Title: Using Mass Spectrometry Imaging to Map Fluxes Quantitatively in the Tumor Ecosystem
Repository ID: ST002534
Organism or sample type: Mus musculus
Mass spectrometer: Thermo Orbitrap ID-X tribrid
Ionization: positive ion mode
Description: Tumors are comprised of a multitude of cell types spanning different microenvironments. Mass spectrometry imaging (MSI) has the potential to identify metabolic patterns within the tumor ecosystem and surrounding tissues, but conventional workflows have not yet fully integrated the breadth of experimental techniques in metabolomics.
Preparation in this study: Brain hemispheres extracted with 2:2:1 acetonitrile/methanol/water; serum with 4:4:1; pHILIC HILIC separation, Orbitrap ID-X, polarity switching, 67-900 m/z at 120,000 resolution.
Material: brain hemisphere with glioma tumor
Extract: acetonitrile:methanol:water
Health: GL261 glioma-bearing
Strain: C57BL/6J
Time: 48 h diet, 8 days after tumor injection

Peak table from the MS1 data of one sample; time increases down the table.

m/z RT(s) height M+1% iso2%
622.190 491 2.4e4 - -
615.166 491 2.1e4 - -
130.159 491 1.8e4 - -
710.222 491 1.5e4 - -
614.163 491 1.4e4 - -
103.131 491 1.1e4 - -
148.080 491 1.1e4 - -
91.054 491 8.8e3 - -
827.754 491 5.3e3 - -
279.686 491 5.0e3 - -
90.021 491 4.3e3 - -
74.060 491 4.2e3 - -
176.971 493 7.7e4 21 26
151.075 493 4.1e4 15 36
616.170 493 2.2e4 - -
193.995 493 1.9e4 - -
623.193 493 1.7e4 58 -
613.160 493 1.4e4 - -
309.592 493 1.4e4 - -
276.931 493 1.2e4 - -
258.920 493 1.1e4 - -
168.102 493 9.1e3 - -
131.118 493 8.9e3 - -
145.134 493 8.3e3 - -
710.507 493 5.1e3 - -
152.071 493 5.1e3 - -
106.053 493 4.5e3 - -
138.091 495 1.7e4 - -
263.087 495 1.6e4 - -
311.598 495 1.1e4 56 -
310.595 495 1.1e4 53 -
309.090 495 8.2e3 - -
116.071 495 6.0e3 - -
308.086 495 5.5e3 - -
276.196 495 4.7e3 - -
214.099 495 4.3e3 - -
151.061 495 3.7e3 - -
249.072 497 1.4e4 - -
245.077 497 1.1e4 - -
141.051 497 7.3e3 - -
151.096 497 5.0e3 - -
164.067 497 4.8e3 - -
137.046 497 3.5e3 - -
90.091 499 1.1e4 - -
352.921 499 7.5e3 - -
123.040 499 7.4e3 - -
317.015 499 6.3e3 - -
621.319 499 5.5e3 - -
126.091 499 4.1e3 - -
98.984 501 8.0e4 - -
257.978 501 6.4e4 - -
158.958 501 3.9e4 - -
275.988 501 2.9e4 - -
728.809 501 2.5e4 - -
374.905 501 2.4e4 11 13
354.939 501 2.4e4 - -
880.827 501 1.5e4 - -
355.019 501 1.1e4 - -
199.987 501 9.1e3 - -
157.028 501 5.8e3 - -
528.885 501 5.5e3 - -
273.955 501 5.5e3 - -
566.846 501 5.4e3 - -
97.991 501 4.3e3 - -
277.986 501 4.1e3 - -
704.863 503 5.7e4 9 -
352.925 503 2.9e4 - -
239.967 503 2.7e4 - -
299.004 503 1.6e4 - -
130.159 503 1.4e4 - -
280.994 503 1.3e4 - -
168.102 503 8.3e3 - -
95.060 503 7.4e3 - -
390.882 503 7.2e3 - -
882.169 503 6.1e3 - -
88.233 503 4.3e3 - -
88.111 505 3.5e4 - -
130.050 505 9.9e3 - -
259.975 505 7.7e3 - -
107.060 506 4.3e3 - -
241.964 506 3.2e3 - -
353.939 508 2.3e4 - -
550.868 508 2.1e4 - -
105.045 508 2.0e4 - -
411.918 508 1.9e4 - -
392.915 508 1.8e4 - -
123.100 508 7.1e3 - -
103.075 508 7.0e3 - -
528.887 508 6.6e3 - -
188.070 508 6.2e3 - -
86.096 508 5.9e3 - -
750.196 508 5.4e3 - -
259.021 508 4.6e3 - -
133.063 508 4.5e3 - -
536.885 508 4.4e3 - -
166.086 508 3.3e3 - -
78.009 508 2.8e3 - -
212.092 510 6.9e4 - -
138.091 510 1.7e4 - -
98.983 510 1.6e4 - -
